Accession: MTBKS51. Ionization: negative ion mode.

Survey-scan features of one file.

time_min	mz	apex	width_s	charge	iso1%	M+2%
1.21	273.094	1.6e1	4	-	-	-
1.21	618.960	1.1e1	5	-	-	-
1.22	495.947	3.7e1	2	-	-	-
1.22	116.014	1.0e1	6	-	-	-
1.22	111.010	1.0e1	5	-	-	-
1.23	325.915	3.6e1	8	-	-	-
1.23	326.921	2.9e1	4	-	-	-
1.23	402.966	2.8e1	3	-	-	-
1.23	143.048	2.5e1	8	-	-	-
1.23	441.998	2.2e1	5	-	-	-
1.24	403.968	3.5e1	3	-	-	-
1.24	718.038	2.5e1	3	-	-	-
1.24	135.032	9.7e0	7	-	-	-
1.24	173.009	2.5e1	3	-	-	-
1.24	574.013	2.4e1	4	-	-	-
1.24	230.964	1.2e1	7	-	-	-
1.24	535.892	1.1e1	5	-	-	-
1.24	781.209	1.0e1	4	-	-	-
1.26	891.929	1.3e1	3	-	-	-
1.27	452.952	1.1e1	4	-	-	-
1.28	400.030	9.1e0	4	-	-	-
1.29	892.961	1.9e1	7	-	-	-
1.29	360.422	1.1e1	4	-	-	-
1.30	781.231	5.4e1	3	-	-	-
1.30	821.019	2.6e1	3	-	-	-
1.30	115.008	1.3e1	4	-	-	-
1.30	531.914	1.0e1	2	-	-	-
1.30	270.840	9.1e0	4	-	-	-
1.32	297.126	6.2e1	3	-	-	-
1.32	137.015	4.2e1	6	-	-	-
1.33	210.088	1.6e1	4	-	-	-
1.34	760.009	2.1e1	3	-	-	-
1.34	602.970	1.7e1	4	-	-	-
1.34	454.948	9.1e0	4	-	-	-
1.34	338.080	3.9e1	6	-	-	-
1.34	345.913	3.0e1	6	-	-	-
1.34	691.012	2.1e1	5	-	-	-
1.34	438.990	1.7e1	4	-	-	-
1.34	288.070	1.4e1	3	-	-	-
1.34	103.925	1.4e1	6	-	-	-
1.34	697.115	1.4e1	4	-	-	-
1.34	308.076	1.2e1	4	-	-	-
1.34	145.056	9.2e0	4	-	-	-
1.35	890.943	3.6e1	4	-	-	-
1.35	891.176	3.2e1	4	-	-	-
1.35	247.846	2.1e1	4	-	-	-
1.35	413.954	1.7e1	5	-	-	-
1.35	836.993	1.1e1	5	-	-	-
1.36	152.902	4.2e1	20	-	-	-
1.37	771.978	6.1e1	5	1	72	-
1.37	248.852	4.3e1	8	-	-	-
1.37	577.924	1.0e1	4	-	-	-
1.37	564.017	8.1e0	4	-	-	-
1.37	596.948	8.1e0	6	-	-	-
1.38	868.955	4.9e1	7	-	-	-
1.38	360.206	3.1e1	4	-	-	-
1.38	179.999	2.1e1	8	-	-	-
1.38	183.015	1.6e1	7	-	-	-
1.38	427.994	1.5e1	3	-	-	-
1.38	811.964	1.5e1	2	-	-	-
1.38	820.180	1.4e1	4	-	-	-
1.38	1177.020	9.1e0	7	-	-	-
1.38	102.951	8.1e0	4	-	-	-
1.39	508.919	4.4e1	6	-	-	-
1.39	1129.018	3.0e1	6	-	-	-
1.39	606.877	2.3e1	6	-	-	-
1.39	1114.053	2.2e1	8	-	-	-
1.39	762.115	2.2e1	4	-	-	-
1.40	743.030	3.6e1	11	-	-	-
1.40	1154.017	3.5e1	5	-	-	-
1.40	278.075	2.0e1	4	-	-	-
1.40	1156.008	1.9e1	4	-	-	-
1.40	1227.983	1.1e1	4	-	-	-
1.40	767.004	9.1e0	4	-	-	-
1.40	261.011	8.1e0	3	-	-	-
1.40	274.996	5.5e1	8	-	-	-
1.40	1422.163	3.8e1	10	-	-	-
1.40	439.994	3.1e1	3	-	-	-
1.40	870.957	2.4e1	9	1	37	-
1.40	1175.040	1.9e1	7	-	-	-
1.40	774.975	1.8e1	3	-	-	-
1.40	195.982	1.8e1	8	-	-	-
1.40	168.896	1.3e1	3	-	-	-
1.40	967.896	9.1e0	4	-	-	-
1.40	845.900	7.1e0	4	-	-	-
1.41	770.986	6.1e1	9	-	-	-
1.41	890.961	2.3e1	6	-	-	-
1.41	1079.075	2.1e1	4	-	-	-
1.41	606.890	2.1e1	4	-	-	-
1.41	1133.018	2.0e1	6	-	-	-
1.41	116.932	1.2e1	12	-	-	-
1.41	1388.160	7.1e0	4	-	-	-
1.42	816.003	6.3e1	8	-	-	-
1.42	721.035	4.8e1	4	-	-	-
1.42	1077.065	4.6e1	10	-	-	-
1.42	720.014	3.8e1	4	-	-	-
1.42	354.062	2.1e1	5	-	-	-
1.42	1437.123	1.4e1	4	-	-	-
1.42	162.990	1.3e1	4	-	-	-
1.42	1082.090	9.1e0	4	-	-	-
1.42	1426.180	6.1e0	5	-	-	-
1.43	1077.082	4.1e1	4	-	-	-
1.43	853.963	2.8e1	3	-	-	-
1.43	1056.142	2.7e1	6	-	-	-
1.43	540.905	2.4e1	5	-	-	-
1.43	485.893	1.0e1	4	-	-	-
1.44	1421.139	5.8e1	5	-	-	-
1.44	637.110	5.6e1	4	-	-	-
1.44	1423.151	4.7e1	7	1	65	41
1.44	554.932	3.6e1	7	-	-	-
1.44	227.028	2.6e1	6	-	-	-
1.44	1407.140	8.1e0	3	-	-	-
1.45	637.118	5.6e1	7	-	-	-
1.45	1078.059	2.8e1	5	-	-	-
1.45	358.726	2.3e1	7	-	-	-
1.45	1436.118	1.3e1	3	-	-	-
1.45	1050.100	1.0e1	6	-	-	-
1.45	1117.030	9.1e0	4	-	-	-
1.46	288.070	6.2e1	5	-	-	-
1.46	143.048	5.8e1	8	-	-	-
1.46	179.053	5.1e1	4	-	-	-
1.46	354.067	4.3e1	5	-	-	-
1.46	338.072	4.3e1	8	-	-	-
1.46	706.057	2.1e1	7	-	-	-
1.46	697.097	2.0e1	3	-	-	-
1.46	1101.060	2.0e1	3	-	-	-
1.46	662.091	1.9e1	3	-	-	-
1.46	802.006	1.8e1	5	-	-	-
1.46	1162.075	1.7e1	6	-	-	-
1.46	1272.325	1.0e1	6	-	-	-
1.46	1439.110	1.0e1	5	-	-	-
1.47	128.038	6.2e1	8	-	-	-
1.47	210.090	5.4e1	5	-	-	-
1.47	689.079	5.0e1	7	-	-	-
1.47	357.836	4.1e1	3	-	-	-
1.47	160.010	3.5e1	6	-	-	-
1.47	651.121	3.0e1	4	-	-	-
1.47	1690.270	2.9e1	4	-	-	-
1.47	1691.303	2.6e1	3	1	76	-
1.47	1161.096	1.7e1	5	-	-	-
1.47	792.986	1.3e1	4	-	-	-
1.47	854.961	1.2e1	5	-	-	-
1.47	286.817	6.1e0	4	-	-	-
1.48	969.176	3.4e1	3	1	69	-
1.48	273.097	2.5e1	5	-	-	-
1.48	807.962	2.0e1	3	-	-	-
1.48	1100.074	2.0e1	6	-	-	-
1.48	714.057	1.7e1	7	-	-	-
1.48	341.119	1.4e1	6	-	-	-
1.49	179.050	4.3e1	6	-	-	-
1.49	721.025	3.3e1	6	-	-	-
1.49	740.049	3.3e1	4	-	-	-
1.49	638.079	3.0e1	3	-	-	-
1.49	330.041	3.0e1	3	-	-	-
1.49	764.043	2.8e1	3	-	-	-
1.49	706.077	2.2e1	3	-	-	-
1.49	346.038	2.0e1	7	-	-	-
1.49	1063.122	1.6e1	5	-	-	-
1.49	688.105	1.5e1	8	-	-	-
1.49	716.028	1.3e1	8	-	-	-
1.49	1123.076	1.1e1	3	-	-	-
1.49	146.049	6.1e0	6	-	-	-
1.50	135.058	1.2e1	3	-	-	-
1.50	145.058	1.0e1	4	-	-	-
1.51	742.028	2.7e1	3	-	-	-
1.51	892.163	1.5e1	7	-	-	-
1.51	358.715	2.9e1	4	-	-	-
1.51	388.047	1.7e1	4	-	-	-
1.51	811.960	1.1e1	5	-	-	-
1.51	588.984	9.1e0	4	-	-	-
1.52	399.996	2.4e1	6	-	-	-
1.52	765.990	1.6e1	4	-	-	-
1.53	1022.159	5.6e1	5	-	-	-
1.53	541.055	4.7e1	5	-	-	-
1.53	540.916	2.9e1	4	-	-	-
1.53	330.987	1.7e1	4	-	-	-
1.54	899.087	2.5e1	3	-	-	-
1.54	640.929	2.0e1	6	-	-	-
1.54	427.985	1.3e1	4	-	-	-
1.55	359.228	5.1e1	5	-	-	-
1.55	565.057	3.7e1	4	-	-	-
1.55	191.021	2.9e1	6	-	-	-
1.55	588.006	2.8e1	5	-	-	-
1.55	509.914	1.9e1	5	-	-	-
1.56	602.974	3.4e1	4	-	-	-
1.56	111.011	3.4e1	9	-	-	-
1.56	1436.094	8.1e0	6	-	-	-
1.57	184.869	2.2e1	3	-	-	-
1.57	531.916	1.4e1	2	-	-	-
1.57	603.966	1.2e1	6	-	-	-
1.57	965.033	1.0e1	3	-	-	-
1.58	718.057	6.4e1	2	-	-	-
1.58	691.032	4.1e1	5	-	-	-
1.58	523.015	4.1e1	8	-	-	-
1.58	191.024	2.6e1	6	-	-	-
1.58	1155.009	1.7e1	9	-	-	-
1.58	497.929	1.4e1	4	-	-	-
1.58	134.983	1.0e1	3	-	-	-
1.59	1152.029	5.5e1	4	1	68	-
1.59	834.965	2.9e1	5	-	-	-
1.59	278.074	2.0e1	4	-	-	-
1.59	358.223	1.7e1	2	-	-	-
1.59	768.997	1.1e1	5	-	-	-
1.60	870.936	2.6e1	4	-	-	-
1.60	275.998	1.9e1	3	-	-	-
1.60	693.045	1.4e1	5	-	-	-
1.60	484.905	1.1e1	5	-	-	-
1.61	428.958	6.4e1	17	-	-	-
1.61	761.006	2.3e1	4	-	-	-
1.61	485.904	2.0e1	4	-	-	-
1.61	540.911	1.7e1	4	-	-	-
1.61	609.904	1.6e1	2	-	-	-
1.61	179.883	1.6e1	5	-	-	-
1.62	152.898	3.6e1	18	-	-	-
1.62	330.991	2.8e1	3	-	-	-
1.62	361.454	2.7e1	6	-	-	-
1.62	483.915	1.6e1	5	-	-	-
1.62	163.063	1.1e1	5	-	-	-
1.62	508.917	4.7e1	6	-	-	-
1.62	184.871	1.4e1	6	-	-	-
1.63	606.876	2.7e1	4	-	-	-
1.63	1168.983	1.7e1	4	-	-	-
1.63	588.024	1.6e1	3	-	-	-
1.63	249.844	1.0e1	3	-	-	-
1.64	359.626	4.9e1	5	-	-	-
1.64	485.909	2.1e1	10	-	-	-
1.64	688.040	1.8e1	4	-	-	-
1.64	116.928	7.1e0	4	-	-	-
1.65	891.170	3.9e1	6	-	-	-
1.65	836.984	2.7e1	8	-	-	-
1.65	1117.049	1.9e1	5	-	-	-
1.65	639.105	1.7e1	6	-	-	-
1.66	1528.046	2.1e1	6	-	-	-
1.66	210.905	1.8e1	6	-	-	-
1.66	1198.044	1.4e1	6	-	-	-
1.66	503.919	9.1e0	4	-	-	-
1.67	1154.002	4.1e1	12	-	-	-
1.67	400.008	3.3e1	14	-	-	-
1.67	168.892	2.9e1	7	-	-	-
1.67	1181.941	1.6e1	4	-	-	-
1.67	1460.118	1.0e1	3	-	-	-
1.67	734.102	9.1e0	5	-	-	-
1.67	227.029	5.1e1	4	-	-	-
1.67	661.071	3.9e1	12	-	-	-
1.67	765.981	3.1e1	6	1	61	-
1.67	260.022	2.8e1	4	-	-	-
1.67	250.844	1.8e1	4	-	-	-
1.67	101.027	1.5e1	10	-	-	-
1.67	1533.066	6.4e0	5	-	-	-
1.68	774.985	4.5e1	11	-	-	-
1.68	180.001	4.2e1	13	-	-	-
1.68	869.941	3.7e1	12	-	-	-
1.68	1226.999	2.8e1	4	-	-	-
1.68	1127.024	2.4e1	5	-	-	-
1.68	475.954	2.2e1	7	-	-	-
1.68	276.993	2.1e1	6	-	-	-
1.68	820.154	2.1e1	9	-	-	-
1.68	838.970	1.8e1	3	-	-	-
1.68	776.999	1.5e1	5	-	-	-
1.68	546.877	1.1e1	4	-	-	-
1.68	745.033	1.1e1	6	-	-	-
1.68	164.972	1.0e1	4	-	-	-
1.68	1251.254	9.1e0	6	-	-	-
1.69	195.036	6.3e1	5	-	-	-
1.69	227.025	5.7e1	9	-	-	-
1.69	870.955	4.3e1	9	-	-	-
1.69	849.929	4.0e1	6	-	-	-
1.69	608.912	2.8e1	5	-	-	-
1.69	1489.077	1.7e1	4	-	-	-
1.69	920.868	1.5e1	5	-	-	-
1.69	209.894	1.2e1	4	-	-	-
1.69	863.940	1.1e1	6	-	-	-
1.70	508.915	4.7e1	6	-	-	-
1.70	1116.048	4.4e1	5	-	-	-
1.70	834.995	4.3e1	8	-	-	-
1.70	410.948	3.5e1	11	-	-	-
1.70	1529.038	2.5e1	3	-	-	-
1.70	1527.026	2.5e1	9	-	-	-
1.70	1099.073	1.5e1	6	-	-	-
1.70	506.923	1.2e1	2	-	-	-
1.70	503.912	7.1e0	4	-	-	-
1.71	773.973	5.1e1	5	-	-	-
1.71	1128.033	5.1e1	6	-	-	-
1.71	195.977	4.4e1	10	-	-	-
1.71	520.085	3.4e1	8	-	-	-
1.71	330.987	2.7e1	10	-	-	-
1.71	851.944	2.0e1	4	-	-	-
1.71	250.850	2.0e1	4	-	-	-
1.71	168.895	1.9e1	8	-	-	-
1.71	484.927	1.8e1	5	-	-	-
1.71	609.891	1.6e1	4	-	-	-
1.71	1529.976	1.3e1	4	-	-	-
1.71	663.074	1.2e1	3	-	-	-
1.72	527.967	6.5e1	9	-	-	-
1.72	1136.037	5.0e1	9	-	-	-
1.72	511.989	3.7e1	4	-	-	-
1.72	765.990	3.2e1	4	-	-	-
1.72	266.897	3.1e1	5	-	-	-
1.72	970.190	1.9e1	4	-	-	-
1.72	840.917	1.8e1	5	-	-	-
1.72	871.956	1.4e1	5	-	-	-
1.73	868.952	6.5e1	3	-	-	-
1.73	452.954	2.4e1	6	-	-	-
1.73	356.979	8.9e0	4	-	-	-
1.73	972.175	8.1e0	6	-	-	-
1.73	528.951	2.8e1	8	-	-	-
1.73	493.961	2.4e1	3	-	-	-
1.73	362.765	1.0e1	5	-	-	-
1.73	783.000	6.1e0	5	-	-	-
1.75	388.051	2.8e1	5	-	-	-
1.75	413.945	8.4e0	6	-	-	-
1.76	454.948	1.5e1	4	-	-	-
1.76	358.232	1.4e1	5	-	-	-
1.78	631.180	2.8e1	4	-	-	-
1.78	102.058	7.5e0	5	-	-	-
1.79	1045.328	3.6e1	4	-	-	-
1.79	128.038	2.6e1	7	-	-	-
1.79	970.190	1.3e1	3	-	-	-
1.82	1046.322	1.7e1	2	-	-	-
1.82	121.000	1.3e1	4	-	-	-
1.83	620.035	1.6e1	10	-	-	-
1.84	312.117	2.1e1	3	-	-	-
1.84	130.058	6.1e0	3	-	-	-
1.85	352.014	3.7e1	5	-	-	-
1.85	331.955	1.6e1	3	-	-	-
1.86	309.123	2.1e1	4	-	-	-
1.86	159.899	5.1e0	7	-	-	-
1.87	764.217	6.2e1	4	1	53	-
1.87	662.077	8.1e0	5	-	-	-
1.88	649.108	5.4e1	5	-	-	-
1.89	183.017	2.1e1	5	-	-	-
1.89	482.113	9.1e0	3	-	-	-
1.89	766.248	8.1e0	3	-	-	-
1.89	172.957	1.8e1	3	-	-	-
1.89	117.022	1.7e1	4	-	-	-
1.89	651.101	1.6e1	3	-	-	-
1.90	1339.415	4.3e1	3	-	-	-
1.90	631.183	4.0e1	5	-	-	-
1.90	667.075	2.9e1	4	-	-	-
1.91	669.192	2.0e1	6	-	-	-
1.92	404.074	2.0e1	3	-	-	-
1.92	100.045	6.1e0	4	-	-	-
1.93	145.937	8.1e0	8	-	-	-
1.94	115.924	5.1e0	5	-	-	-
1.95	1241.455	1.2e1	4	-	-	-
1.95	178.056	1.3e1	4	-	-	-
1.95	152.906	1.1e1	8	-	-	-
1.95	113.029	9.1e0	9	-	-	-
1.97	565.054	2.1e1	5	-	-	-
1.97	130.092	1.4e1	2	-	-	-
1.98	1007.278	1.9e1	4	-	-	-
1.99	1059.304	1.0e1	3	-	-	-
2.00	134.995	1.0e1	4	-	-	-
2.00	450.064	3.6e1	3	-	-	-
2.00	1008.300	7.1e0	4	-	-	-
2.01	103.921	1.6e1	10	-	-	-
2.03	116.931	1.6e1	5	-	-	-
2.04	114.058	1.5e1	4	-	-	-
2.05	162.063	1.7e1	3	-	-	-
2.05	160.895	7.1e0	4	-	-	-
2.06	162.982	5.1e0	5	-	-	-
2.06	566.048	5.1e0	8	-	-	-
2.07	161.051	1.4e1	6	-	-	-
2.07	162.899	1.2e1	4	-	-	-
2.08	1079.330	9.2e0	4	-	-	-
2.09	620.017	1.3e1	5	-	-	-
2.10	565.044	1.8e1	7	-	-	-
2.10	661.212	8.1e0	3	-	-	-
2.10	113.027	7.1e0	11	-	-	-
2.10	158.901	6.1e0	4	-	-	-
2.11	116.934	1.8e1	3	-	-	-
2.11	173.881	7.1e0	6	-	-	-
2.12	613.136	1.3e1	7	-	-	-
2.12	612.143	1.2e1	3	-	-	-
2.13	102.954	1.6e1	10	-	-	-
2.14	156.899	6.1e0	6	-	-	-
2.15	611.149	4.2e1	3	-	-	-
2.15	161.046	1.1e1	4	-	-	-
2.17	162.983	7.1e0	4	-	-	-
2.18	137.012	5.9e1	79	-	-	-
2.18	172.067	7.7e0	4	-	-	-
2.18	779.269	6.1e0	5	-	-	-
2.20	102.951	1.6e1	9	-	-	-
2.20	161.052	1.5e1	4	-	-	-
2.20	134.986	1.1e1	12	-	-	-
2.21	206.969	9.3e0	6	-	-	-
2.22	521.186	3.4e1	2	-	-	-
2.22	183.022	1.6e1	3	-	-	-
2.22	402.001	9.1e0	3	-	-	-
2.22	103.922	1.2e1	3	-	-	-
2.23	360.027	1.2e1	4	-	-	-
2.23	162.990	9.1e0	7	-	-	-
2.23	306.092	8.9e0	3	-	-	-
2.25	629.178	3.0e1	3	-	-	-
2.28	414.001	2.0e1	5	-	-	-
2.28	490.082	3.4e1	5	-	-	-
2.30	470.965	6.6e1	3	-	-	-
2.30	446.019	4.3e1	3	-	-	-
2.30	309.121	3.4e1	3	-	-	-
2.30	183.017	1.7e1	7	-	-	-
